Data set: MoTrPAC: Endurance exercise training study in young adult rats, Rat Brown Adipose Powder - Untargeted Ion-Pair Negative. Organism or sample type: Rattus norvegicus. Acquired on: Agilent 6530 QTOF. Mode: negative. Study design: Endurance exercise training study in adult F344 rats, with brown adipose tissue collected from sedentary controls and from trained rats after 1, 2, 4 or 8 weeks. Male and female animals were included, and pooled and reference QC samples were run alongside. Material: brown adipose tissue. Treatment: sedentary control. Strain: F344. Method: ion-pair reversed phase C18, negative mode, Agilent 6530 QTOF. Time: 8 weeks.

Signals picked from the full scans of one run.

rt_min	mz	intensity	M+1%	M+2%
16.00	1190.719	9.4e3	63	24
16.00	1187.745	6.5e3	62	22
16.00	558.334	5.9e3	37	33
16.00	749.360	5.0e3	34	-
16.00	746.384	4.9e3	44	-
16.00	752.333	4.3e3	-	-
16.00	834.532	3.7e3	-	-
16.00	610.410	3.2e3	-	-
16.00	512.397	2.8e3	-	-
16.01	355.264	9.3e3	26	-
16.01	611.525	7.7e3	37	-
16.01	578.366	5.2e3	32	-
16.01	309.280	4.8e3	24	-
16.01	523.328	3.3e3	-	-
16.03	510.322	2.8e3	-	-
16.05	293.249	2.6e3	-	-
16.05	391.251	2.5e3	-	-
16.06	1056.818	7.5e3	55	26
16.06	506.325	3.6e3	29	-
16.08	615.458	1.3e4	37	9
16.08	419.240	1.2e4	25	-
16.08	422.214	1.2e4	27	-
16.08	811.677	6.5e3	57	16
16.08	437.145	6.1e3	20	44
16.08	618.433	5.1e3	32	-
16.08	945.578	3.8e3	64	-
16.08	558.354	3.1e3	-	-
16.08	948.553	2.9e3	65	-
16.08	697.460	2.5e3	-	-
16.10	608.394	7.6e3	31	-
16.10	425.189	5.4e3	20	-
16.11	611.368	1.3e4	-	-
16.11	612.356	5.8e3	-	-
16.11	549.343	5.2e3	47	-
16.11	479.374	3.2e3	-	-
16.11	434.170	2.6e3	-	-
16.15	559.471	1.2e4	30	-
16.15	342.246	3.0e3	-	-
16.16	1180.194	9.9e3	39	14
16.18	416.242	1.4e4	17	-
16.18	854.627	9.5e3	47	20
16.18	413.268	8.8e3	27	-
16.18	889.589	6.5e3	65	20
16.18	611.544	4.9e3	-	-
16.18	685.519	4.2e3	-	-
16.20	670.464	1.2e4	44	13
16.20	886.614	8.3e3	60	22
16.20	717.505	5.0e3	47	-
16.20	613.524	3.6e3	51	-
16.20	939.741	3.1e3	86	-
16.20	749.493	2.8e3	-	-
16.20	527.258	2.7e3	37	-
16.21	445.255	1.4e4	28	8
16.21	889.725	1.1e4	61	16
16.21	463.160	9.7e3	21	37
16.21	451.204	9.5e3	21	-
16.21	530.232	6.7e3	13	-
16.21	533.207	4.6e3	-	-
16.21	494.325	3.5e3	-	-
16.21	752.468	3.4e3	43	-
16.23	818.627	3.5e3	56	-
16.23	612.546	3.1e3	-	-
16.26	684.345	3.8e3	-	-
16.28	719.247	1.3e4	27	9
16.28	494.307	4.2e3	-	-
16.28	987.678	3.0e3	96	-
16.30	634.270	1.3e4	28	-
16.30	804.225	8.4e3	30	12
16.30	889.202	7.1e3	30	-
16.30	974.179	6.1e3	38	15
16.30	1059.157	4.9e3	34	-
16.30	578.351	4.2e3	53	-
16.30	546.316	4.1e3	38	-
16.30	1144.135	3.6e3	48	-
16.33	351.252	4.1e3	-	-
16.33	528.391	3.5e3	52	-
16.33	566.382	2.7e3	38	-
16.35	569.358	4.4e3	40	-
16.35	418.299	3.7e3	33	-
16.36	651.079	2.7e3	-	-
16.38	623.351	6.0e3	-	-
16.38	490.333	3.1e3	-	-
16.38	391.292	2.8e3	-	-
16.40	1166.697	8.6e3	8	-
16.40	130.944	3.4e3	-	-
16.40	492.320	3.4e3	-	-
16.41	445.369	6.4e3	36	-
16.41	444.316	6.4e3	-	-
16.41	604.367	3.4e3	-	-
16.41	443.249	3.3e3	-	-
16.41	445.323	3.2e3	-	-
16.41	769.324	2.9e3	42	-
16.43	392.243	1.2e4	28	-
16.43	389.268	1.2e4	24	-
16.43	596.394	1.0e4	34	6
16.43	684.347	4.7e3	44	-
16.43	467.288	3.5e3	-	-
16.43	939.280	2.8e3	39	-
16.43	1024.256	2.6e3	37	-
16.45	357.280	5.4e3	-	-
16.45	854.301	4.3e3	38	-
16.45	386.328	3.0e3	-	-
16.45	558.364	2.6e3	-	-
16.48	861.504	4.1e3	64	-
16.51	351.252	7.1e3	-	-
16.51	466.330	4.1e3	28	-
16.51	417.322	3.8e3	-	-
16.53	354.226	7.8e3	15	-
16.53	352.250	2.7e3	-	-
16.56	748.486	3.4e3	38	-
16.58	498.344	7.9e3	36	-
16.58	445.369	4.1e3	32	-
16.58	542.370	3.1e3	52	-
16.58	493.328	2.9e3	-	-
16.58	847.537	2.7e3	-	-
16.59	568.398	1.1e4	30	12
16.59	911.283	3.7e3	34	-
16.59	826.305	3.4e3	41	-
16.59	494.328	2.7e3	-	-
16.61	459.337	4.4e3	-	-
16.61	741.328	3.3e3	32	-
16.61	656.350	3.1e3	30	-
16.63	763.581	8.0e3	-	-
16.63	572.313	2.9e3	47	36
16.63	470.330	2.5e3	44	-
16.64	380.242	2.5e3	-	-
16.64	377.268	2.5e3	-	-
16.73	417.323	1.3e4	25	-
16.74	544.281	5.2e3	49	22
16.79	333.280	9.2e3	28	-
16.81	636.336	1.4e4	34	8
16.81	721.314	6.6e3	43	-
16.81	352.245	2.6e3	-	-
16.83	806.291	6.5e3	54	-
16.83	891.268	5.3e3	31	-
16.83	976.247	3.8e3	40	-
16.83	1146.200	3.0e3	-	-
16.83	1061.222	3.0e3	-	-
16.84	580.382	2.6e3	-	-
16.86	365.267	3.4e3	29	-
16.88	729.596	2.9e3	-	-
16.91	613.384	1.1e4	-	-
16.91	577.375	1.1e4	34	10
16.91	610.409	5.0e3	39	-
16.91	484.277	4.2e3	29	-
16.91	662.353	3.3e3	-	-
16.91	698.363	2.6e3	48	-
16.94	792.522	3.2e3	-	-
16.98	639.399	4.8e3	-	-
17.03	463.289	1.2e4	37	11
17.03	674.495	7.6e3	44	-
17.03	923.507	5.6e3	47	-
17.03	756.505	3.2e3	48	-
17.04	671.521	1.2e4	43	9
17.04	447.271	1.1e4	30	-
17.04	465.175	8.6e3	20	42
17.04	453.220	7.9e3	24	-
17.04	613.559	5.8e3	51	-
17.04	895.771	5.1e3	79	-
17.04	983.816	3.9e3	63	-
17.04	1029.874	3.6e3	73	53
17.04	532.248	3.2e3	-	-
17.04	535.222	3.0e3	-	-
17.11	593.552	1.1e4	44	-
17.11	615.535	1.0e4	36	-
17.11	572.312	3.9e3	49	-
17.13	564.346	4.6e3	47	-
17.14	977.912	1.4e4	75	31
17.14	619.568	9.0e3	45	-
17.14	1011.854	5.6e3	82	32
17.14	473.287	3.6e3	30	-
17.14	491.192	2.5e3	-	-
17.16	641.551	6.9e3	61	-
17.16	476.262	4.5e3	33	-
17.16	479.236	3.1e3	-	-
17.24	923.506	1.3e4	53	-
17.24	409.311	8.4e3	34	-
17.24	945.491	3.1e3	-	-
17.24	819.633	2.6e3	-	-
17.28	446.331	8.1e3	24	-
17.28	590.445	5.0e3	42	-
17.28	373.311	2.7e3	-	-
17.29	463.289	1.1e4	28	-
17.29	684.397	6.7e3	58	16
17.29	621.400	5.2e3	45	20
17.29	606.381	5.0e3	-	-
17.29	818.581	2.7e3	-	-
17.31	863.578	5.0e3	-	-
17.31	477.306	3.7e3	44	-
17.34	472.346	1.1e4	30	-
17.36	789.547	2.6e3	-	-
